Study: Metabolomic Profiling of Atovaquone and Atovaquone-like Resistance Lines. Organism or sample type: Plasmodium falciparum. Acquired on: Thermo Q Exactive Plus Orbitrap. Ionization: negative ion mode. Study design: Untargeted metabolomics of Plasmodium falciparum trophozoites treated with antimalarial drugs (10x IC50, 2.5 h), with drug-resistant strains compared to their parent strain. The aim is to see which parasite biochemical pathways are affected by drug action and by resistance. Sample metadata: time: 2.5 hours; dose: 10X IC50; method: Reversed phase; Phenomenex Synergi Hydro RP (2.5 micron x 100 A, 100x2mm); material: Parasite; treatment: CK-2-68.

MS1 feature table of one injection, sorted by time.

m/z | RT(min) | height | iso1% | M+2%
415.035 | 10.87 | 1.1e5 | - | -
196.134 | 10.87 | 9.5e4 | - | -
160.936 | 10.88 | 6.3e5 | - | -
540.206 | 10.88 | 6.1e5 | 22 | -
210.150 | 10.88 | 5.8e5 | 14 | -
237.092 | 10.88 | 5.1e5 | 9 | -
206.119 | 10.88 | 4.7e5 | 11 | -
341.318 | 10.88 | 3.3e5 | 21 | -
141.056 | 10.88 | 2.8e5 | 8 | -
343.041 | 10.88 | 2.7e5 | 10 | -
230.022 | 10.88 | 2.6e5 | - | -
513.211 | 10.88 | 2.5e5 | 24 | -
345.276 | 10.88 | 1.9e5 | 20 | -
116.921 | 10.88 | 1.6e5 | - | -
579.104 | 10.88 | 1.5e5 | - | -
359.292 | 10.88 | 1.3e5 | 21 | -
429.370 | 10.88 | 1.3e5 | - | -
657.106 | 10.88 | 1.1e5 | - | -
245.043 | 10.88 | 1.1e5 | - | -
341.026 | 10.88 | 1.0e5 | - | -
354.138 | 10.88 | 9.8e4 | - | -
228.161 | 10.88 | 9.4e4 | - | -
384.149 | 10.89 | 1.6e5 | 13 | -
132.924 | 10.89 | 1.5e5 | - | -
275.054 | 10.89 | 1.0e5 | - | -
415.026 | 10.90 | 3.4e5 | 11 | -
581.153 | 10.90 | 9.7e4 | 24 | -
381.010 | 10.91 | 2.3e5 | 12 | -
348.087 | 10.91 | 1.3e5 | - | -
201.026 | 10.92 | 3.5e5 | 7 | 13
261.030 | 10.92 | 3.0e5 | 10 | -
220.996 | 10.92 | 2.9e5 | 8 | -
284.991 | 10.92 | 2.8e5 | - | -
316.979 | 10.92 | 1.6e5 | - | -
527.338 | 10.92 | 1.2e5 | 34 | -
247.014 | 10.92 | 1.1e5 | - | -
374.993 | 10.93 | 5.2e5 | 11 | -
358.155 | 10.93 | 1.2e5 | - | -
456.996 | 10.93 | 1.0e5 | - | -
431.251 | 10.93 | 9.6e4 | - | -
236.971 | 10.94 | 5.6e5 | 8 | 14
454.174 | 10.94 | 1.5e5 | 20 | -
390.144 | 10.94 | 1.2e5 | - | -
254.959 | 10.95 | 1.4e5 | - | -
204.124 | 10.96 | 1.7e5 | - | -
192.959 | 10.97 | 1.4e5 | - | -
235.979 | 10.97 | 9.3e4 | - | -
296.991 | 10.98 | 2.7e5 | 9 | -
275.009 | 10.98 | 2.6e5 | - | -
243.049 | 10.98 | 1.5e5 | - | -
376.119 | 10.98 | 1.4e5 | 14 | -
430.176 | 10.98 | 9.3e4 | 19 | -
332.147 | 10.99 | 2.5e5 | - | -
174.978 | 10.99 | 1.1e5 | - | -
257.028 | 11.00 | 4.3e5 | 9 | -
221.004 | 11.00 | 2.8e5 | 8 | -
185.007 | 11.01 | 1.5e5 | - | -
195.033 | 11.02 | 3.2e5 | 6 | 5
139.001 | 11.02 | 1.1e5 | - | -
354.190 | 11.02 | 9.8e4 | 15 | -
347.054 | 11.10 | 1.3e5 | - | -
277.087 | 11.10 | 1.3e5 | - | -
504.046 | 11.10 | 1.2e5 | 18 | -
428.059 | 11.12 | 3.6e5 | 13 | -
693.120 | 11.12 | 1.1e5 | 25 | -
373.308 | 11.14 | 6.0e5 | 21 | -
275.203 | 11.14 | 1.2e5 | 13 | 52
451.352 | 11.14 | 9.3e4 | 31 | -
276.199 | 11.16 | 5.1e5 | 13 | -
310.170 | 11.16 | 2.7e5 | - | -
211.038 | 11.16 | 1.4e5 | - | -
127.040 | 11.17 | 1.5e5 | - | -
378.188 | 11.17 | 1.4e5 | 17 | -
282.169 | 11.17 | 1.3e5 | - | -
306.229 | 11.17 | 1.1e5 | - | -
143.035 | 11.18 | 1.2e5 | - | -
211.059 | 11.19 | 1.6e5 | - | -
330.167 | 11.20 | 1.0e5 | 16 | -
204.028 | 11.22 | 1.6e5 | 9 | -
394.124 | 11.23 | 1.6e5 | 18 | -
116.035 | 11.23 | 1.4e5 | - | -
219.087 | 11.28 | 1.7e5 | - | -
241.070 | 11.29 | 2.3e5 | 10 | -
218.103 | 11.30 | 2.7e5 | 9 | -
368.154 | 11.30 | 9.5e4 | - | -
219.087 | 11.34 | 1.8e5 | - | -
279.099 | 11.34 | 1.3e5 | 13 | -
361.046 | 11.38 | 1.7e5 | 14 | -
321.232 | 11.38 | 1.1e5 | - | -
324.216 | 11.40 | 9.6e4 | - | -
116.973 | 11.42 | 9.5e4 | - | -
219.087 | 11.46 | 1.9e5 | 11 | -
327.038 | 11.47 | 4.4e5 | - | -
155.033 | 11.48 | 2.4e5 | - | -
209.059 | 11.48 | 2.0e5 | - | -
231.019 | 11.48 | 1.3e5 | - | -
244.192 | 11.48 | 9.4e4 | - | -
355.069 | 11.49 | 1.7e5 | - | -
333.055 | 11.49 | 1.1e5 | - | -
263.007 | 11.53 | 2.0e5 | - | -
262.130 | 11.53 | 1.8e5 | - | -
261.134 | 11.53 | 1.3e5 | - | -
265.032 | 11.56 | 1.4e5 | - | -
246.038 | 11.59 | 1.4e5 | - | -
216.161 | 11.60 | 2.3e5 | 11 | -
151.061 | 11.61 | 2.0e5 | - | -
173.082 | 11.62 | 4.0e5 | - | -
204.124 | 11.62 | 2.6e5 | - | -
510.218 | 11.62 | 2.0e5 | 22 | -
189.077 | 11.63 | 1.4e5 | - | -
232.119 | 11.64 | 2.5e5 | - | -
213.075 | 11.65 | 1.3e5 | - | -
359.158 | 11.68 | 1.7e5 | 16 | -
352.159 | 11.72 | 1.6e5 | - | -
141.056 | 11.73 | 4.2e5 | - | -
180.067 | 11.73 | 1.1e5 | - | -
219.087 | 11.76 | 1.0e5 | - | -
265.169 | 11.76 | 9.4e4 | - | -
235.119 | 11.77 | 1.4e5 | - | -
251.051 | 11.78 | 5.5e5 | - | -
273.066 | 11.78 | 4.3e5 | - | -
230.176 | 11.78 | 2.5e5 | - | -
151.061 | 11.78 | 2.3e5 | - | -
174.114 | 11.78 | 1.3e5 | - | -
274.166 | 11.78 | 9.6e4 | - | -
200.166 | 11.79 | 4.1e5 | 13 | -
183.028 | 11.79 | 4.1e5 | - | -
138.020 | 11.79 | 3.7e5 | 6 | -
246.135 | 11.79 | 2.2e5 | 14 | -
260.150 | 11.79 | 1.3e5 | 15 | -
213.075 | 11.79 | 1.3e5 | - | -
279.083 | 11.81 | 2.1e5 | 12 | -
330.061 | 11.81 | 1.3e5 | - | -
229.192 | 11.82 | 2.1e5 | 13 | -
186.114 | 11.82 | 1.8e5 | - | -
389.168 | 11.83 | 1.9e5 | - | -
219.143 | 11.85 | 5.8e5 | 8 | -
217.108 | 11.86 | 1.4e5 | - | -
150.056 | 11.86 | 1.1e5 | - | -
262.166 | 11.86 | 9.6e4 | - | -
154.087 | 11.88 | 3.3e5 | - | -
194.095 | 11.89 | 5.6e5 | - | -
356.104 | 11.89 | 3.2e5 | 15 | -
283.055 | 11.89 | 1.3e5 | - | -
131.071 | 11.90 | 2.8e5 | 7 | -
196.092 | 11.90 | 2.1e5 | 9 | -
286.239 | 11.90 | 9.8e4 | - | -
354.129 | 11.92 | 1.7e5 | 14 | -
143.071 | 11.92 | 1.4e5 | - | -
228.197 | 11.92 | 1.1e5 | - | -
247.174 | 11.93 | 1.8e5 | - | -
114.092 | 11.94 | 4.1e5 | - | -
187.061 | 11.94 | 1.5e5 | - | -
269.039 | 11.94 | 1.0e5 | - | -
247.057 | 11.95 | 7.1e5 | 8 | -
224.127 | 11.95 | 1.3e5 | - | -
229.047 | 11.95 | 1.0e5 | - | -
152.072 | 11.96 | 3.4e5 | 7 | -
279.021 | 11.96 | 2.5e5 | - | -
204.121 | 11.96 | 1.1e5 | - | -
346.126 | 11.97 | 7.0e5 | 13 | -
161.046 | 11.97 | 2.6e5 | - | -
395.043 | 11.97 | 1.6e5 | - | -
304.079 | 11.97 | 1.5e5 | - | -
153.016 | 11.97 | 1.1e5 | - | -
157.051 | 11.97 | 1.0e5 | - | -
243.023 | 11.97 | 9.6e4 | - | -
232.995 | 11.97 | 9.5e4 | - | -
508.190 | 11.97 | 9.1e4 | - | -
301.065 | 11.97 | 9.1e4 | - | -
157.025 | 11.98 | 4.7e5 | - | -
285.070 | 11.98 | 2.4e5 | - | -
258.042 | 11.98 | 1.4e5 | 19 | -
650.280 | 11.98 | 1.1e5 | 44 | -
133.014 | 11.99 | 5.9e5 | - | -
175.077 | 11.99 | 1.8e5 | - | -
451.132 | 12.00 | 2.3e5 | 22 | -
275.961 | 12.00 | 1.9e5 | 25 | -
116.007 | 12.00 | 1.3e5 | - | -
175.014 | 12.01 | 5.1e5 | 8 | -
374.065 | 12.01 | 4.1e5 | 22 | -
318.094 | 12.01 | 1.8e5 | 23 | -
175.081 | 12.01 | 9.9e4 | - | -
174.994 | 12.02 | 2.2e5 | - | -
175.013 | 12.03 | 6.0e5 | 7 | -
134.034 | 12.03 | 5.6e5 | - | -
175.057 | 12.03 | 2.6e5 | - | -
130.944 | 12.03 | 2.1e5 | - | -
159.013 | 12.03 | 1.7e5 | 19 | -
132.015 | 12.03 | 1.6e5 | - | -
175.001 | 12.03 | 1.5e5 | - | -
175.064 | 12.03 | 1.2e5 | - | -
272.967 | 12.03 | 1.1e5 | - | -
275.965 | 12.04 | 1.4e5 | - | -
527.123 | 12.04 | 5.7e5 | 14 | 6
127.466 | 12.05 | 4.5e5 | - | -
174.707 | 12.05 | 2.3e5 | - | -
741.113 | 12.05 | 2.2e5 | 33 | -
565.070 | 12.05 | 1.9e5 | - | -
133.027 | 12.05 | 1.9e5 | - | -
116.007 | 12.05 | 1.1e5 | - | -
725.149 | 12.07 | 3.2e5 | - | -
879.210 | 12.08 | 1.1e5 | - | -
201.032 | 12.09 | 3.2e5 | - | -
175.077 | 12.09 | 2.7e5 | - | -
175.015 | 12.09 | 2.5e5 | - | -
273.013 | 12.09 | 2.2e5 | - | -
703.167 | 12.09 | 1.4e5 | - | -
175.009 | 12.09 | 1.3e5 | - | -
175.365 | 12.09 | 1.2e5 | - | -
132.016 | 12.09 | 1.2e5 | - | -
549.105 | 12.10 | 6.1e5 | 18 | -
175.053 | 12.10 | 5.1e5 | - | -
175.066 | 12.10 | 2.3e5 | - | -
132.046 | 12.10 | 1.8e5 | - | -
116.007 | 12.10 | 1.5e5 | - | -
132.041 | 12.10 | 1.3e5 | - | -
130.944 | 12.12 | 2.5e5 | - | -
221.039 | 12.12 | 1.2e5 | - | -
175.007 | 12.13 | 3.1e5 | - | -
159.030 | 12.13 | 1.1e5 | - | -
245.114 | 12.13 | 9.3e4 | - | -
174.971 | 12.13 | 9.2e4 | - | -
275.961 | 12.14 | 2.3e5 | - | -
161.046 | 12.14 | 1.4e5 | - | -
747.131 | 12.15 | 1.5e5 | 20 | -
175.059 | 12.16 | 5.4e5 | - | -
437.116 | 12.16 | 1.0e5 | 27 | -
147.030 | 12.17 | 4.8e5 | 6 | -
571.087 | 12.17 | 2.4e5 | - | -
285.071 | 12.18 | 2.4e5 | 16 | -
389.027 | 12.18 | 1.7e5 | - | -
449.048 | 12.18 | 9.8e4 | - | -
395.043 | 12.20 | 1.8e5 | - | -
301.065 | 12.21 | 1.5e5 | - | -
273.004 | 12.22 | 7.2e5 | 9 | -
261.073 | 12.22 | 5.5e5 | 10 | -
130.944 | 12.22 | 3.5e5 | - | -
115.921 | 12.22 | 3.4e5 | - | -
360.142 | 12.22 | 1.9e5 | - | -
161.082 | 12.22 | 1.5e5 | - | -
154.012 | 12.22 | 1.5e5 | - | -
243.023 | 12.22 | 1.4e5 | - | -
161.046 | 12.22 | 1.1e5 | - | -
355.007 | 12.22 | 1.1e5 | - | -
333.026 | 12.22 | 1.0e5 | - | -
197.018 | 12.23 | 4.8e5 | 5 | -
279.021 | 12.23 | 3.6e5 | - | -
151.061 | 12.23 | 2.0e5 | - | -
232.995 | 12.23 | 1.9e5 | - | -
157.051 | 12.23 | 1.7e5 | - | -
185.082 | 12.23 | 9.8e4 | - | -
417.199 | 12.25 | 2.7e5 | 18 | -
380.072 | 12.25 | 1.5e5 | - | -
191.093 | 12.26 | 6.3e5 | 10 | -
116.929 | 12.26 | 4.0e5 | - | -
264.049 | 12.26 | 3.6e5 | 9 | -
114.092 | 12.26 | 3.3e5 | - | -
373.307 | 12.26 | 3.3e5 | - | -
194.095 | 12.26 | 3.1e5 | - | -
173.046 | 12.26 | 2.5e5 | 7 | -
123.033 | 12.26 | 2.0e5 | - | -
117.019 | 12.26 | 1.7e5 | - | -
229.192 | 12.26 | 1.5e5 | 13 | -
272.223 | 12.26 | 1.3e5 | 19 | -
423.101 | 12.26 | 1.2e5 | - | -
445.083 | 12.26 | 1.2e5 | - | -
327.038 | 12.26 | 1.1e5 | - | -
273.066 | 12.26 | 1.1e5 | - | -
196.092 | 12.26 | 1.0e5 | - | -
229.047 | 12.27 | 4.7e5 | 9 | -
142.020 | 12.27 | 3.3e5 | - | -
269.039 | 12.27 | 3.1e5 | 8 | -
197.080 | 12.27 | 3.0e5 | 10 | -
309.058 | 12.27 | 2.2e5 | 11 | -
444.210 | 12.27 | 1.3e5 | 20 | -
233.047 | 12.28 | 1.8e5 | - | -
358.126 | 12.28 | 1.4e5 | 17 | -
203.018 | 12.29 | 1.1e5 | - | -
223.024 | 12.29 | 9.2e4 | - | -
159.011 | 12.30 | 5.1e5 | - | -
161.006 | 12.30 | 4.0e5 | - | -
181.013 | 12.30 | 3.6e5 | - | -
132.998 | 12.30 | 1.3e5 | - | -
331.040 | 12.33 | 3.5e5 | 9 | -
133.030 | 12.33 | 2.2e5 | - | -
158.014 | 12.33 | 1.2e5 | - | -
154.996 | 12.34 | 2.1e5 | - | -
230.982 | 12.35 | 4.1e5 | 8 | -
236.999 | 12.35 | 3.7e5 | 8 | -
274.025 | 12.35 | 3.6e5 | - | -
259.043 | 12.35 | 1.5e5 | 12 | -
245.947 | 12.36 | 2.1e5 | - | -
598.212 | 12.36 | 1.5e5 | - | -
267.036 | 12.37 | 3.4e5 | 9 | -
201.002 | 12.37 | 1.2e5 | - | -
133.004 | 12.38 | 1.7e5 | - | -
243.049 | 12.39 | 2.1e5 | 13 | -
152.072 | 12.39 | 1.5e5 | - | -
133.025 | 12.40 | 1.6e5 | - | -
151.061 | 12.41 | 2.1e5 | - | -
440.252 | 12.41 | 1.6e5 | 24 | -
129.020 | 12.42 | 1.3e5 | - | -
500.250 | 12.43 | 9.1e4 | 27 | -
303.229 | 12.44 | 1.2e5 | - | -
245.114 | 12.45 | 3.5e5 | 11 | -
167.033 | 12.45 | 1.4e5 | - | -
227.104 | 12.47 | 1.3e5 | - | -
274.203 | 12.48 | 1.3e5 | - | -
282.208 | 12.48 | 1.3e5 | 19 | -
373.308 | 12.52 | 3.0e5 | - | -
289.213 | 12.52 | 2.9e5 | - | -
204.124 | 12.52 | 2.1e5 | 11 | 13
173.129 | 12.52 | 1.0e5 | - | -
234.135 | 12.53 | 1.6e5 | - | -
171.028 | 12.53 | 1.4e5 | - | -
223.020 | 12.54 | 6.7e5 | 7 | -
127.001 | 12.54 | 5.4e5 | 4 | -
299.006 | 12.54 | 4.4e5 | - | -
202.988 | 12.54 | 2.8e5 | - | -
211.011 | 12.54 | 2.5e5 | - | -
186.114 | 12.54 | 2.0e5 | - | -
357.276 | 12.54 | 1.9e5 | 19 | -
246.135 | 12.54 | 1.9e5 | - | -
261.055 | 12.54 | 1.8e5 | - | -
174.114 | 12.54 | 1.6e5 | - | -
217.108 | 12.54 | 1.6e5 | 15 | -
235.119 | 12.54 | 1.3e5 | - | -
171.139 | 12.54 | 1.2e5 | - | -
156.991 | 12.54 | 1.1e5 | - | -
191.073 | 12.54 | 1.0e5 | - | -
209.005 | 12.54 | 9.5e4 | - | -
119.035 | 12.54 | 9.3e4 | - | -
302.100 | 12.55 | 4.4e5 | 11 | -
345.276 | 12.56 | 1.7e5 | - | -
305.023 | 12.56 | 1.3e5 | - | -
216.160 | 12.56 | 1.2e5 | - | -
276.199 | 12.57 | 3.0e5 | - | -
210.150 | 12.57 | 2.8e5 | 13 | -
155.033 | 12.57 | 1.7e5 | - | -
219.087 | 12.57 | 1.0e5 | - | -
259.130 | 12.58 | 2.9e5 | 12 | -
147.047 | 12.58 | 9.8e4 | - | -
157.051 | 12.60 | 1.9e5 | - | -
127.040 | 12.60 | 1.3e5 | - | -
474.185 | 12.61 | 2.9e5 | 18 | -
610.271 | 12.63 | 1.2e5 | 31 | -
185.043 | 12.64 | 4.9e5 | - | -
147.066 | 12.64 | 4.4e5 | 7 | -
197.080 | 12.64 | 3.9e5 | - | -
244.192 | 12.64 | 3.6e5 | 15 | -
155.002 | 12.64 | 2.2e5 | - | -
327.038 | 12.64 | 2.1e5 | 12 | -
170.052 | 12.64 | 2.1e5 | - | -
236.023 | 12.64 | 1.8e5 | - | -
201.026 | 12.64 | 1.5e5 | - | -
135.045 | 12.64 | 1.1e5 | - | -
178.973 | 12.64 | 1.0e5 | - | -
251.051 | 12.65 | 3.5e5 | 9 | -
273.066 | 12.65 | 1.8e5 | 12 | -
199.059 | 12.65 | 1.2e5 | - | -
183.027 | 12.65 | 1.0e5 | - | -
175.098 | 12.65 | 1.0e5 | - | -
228.124 | 12.66 | 9.6e4 | - | -
127.040 | 12.67 | 1.1e5 | - | -
174.041 | 12.68 | 2.2e5 | - | -
292.096 | 12.68 | 1.0e5 | - | -
186.077 | 12.70 | 1.2e5 | - | -
159.066 | 12.71 | 6.5e5 | - | -
372.171 | 12.71 | 1.1e5 | - | -
343.076 | 12.72 | 5.3e5 | 12 | -
283.055 | 12.72 | 1.5e5 | - | -
262.070 | 12.72 | 1.1e5 | - | -
365.058 | 12.72 | 1.1e5 | - | -
236.971 | 12.72 | 1.1e5 | - | -
359.041 | 12.73 | 1.3e5 | - | -
131.035 | 12.74 | 2.6e5 | - | -
112.040 | 12.74 | 1.9e5 | - | -
280.132 | 12.74 | 1.3e5 | - | -
141.056 | 12.75 | 3.4e5 | - | -
202.109 | 12.76 | 2.7e5 | - | -
238.085 | 12.76 | 1.3e5 | - | -
313.066 | 12.76 | 9.6e4 | - | -
262.130 | 12.77 | 1.5e5 | - | -
290.197 | 12.78 | 1.6e5 | 19 | -
257.078 | 12.79 | 1.5e5 | - | -
296.184 | 12.80 | 5.7e5 | - | -
150.056 | 12.80 | 4.7e5 | - | -
173.045 | 12.80 | 4.6e5 | 7 | -
227.090 | 12.80 | 4.2e5 | 10 | -
161.046 | 12.80 | 3.3e5 | - | -
116.929 | 12.80 | 3.0e5 | - | -
234.976 | 12.80 | 2.7e5 | - | -
213.075 | 12.80 | 1.4e5 | - | -
201.077 | 12.80 | 1.2e5 | - | -
310.169 | 12.80 | 1.1e5 | - | -
188.093 | 12.80 | 1.1e5 | - | -
160.935 | 12.81 | 1.2e5 | - | -
243.062 | 12.82 | 3.5e5 | 12 | -
655.109 | 12.83 | 1.1e5 | - | -
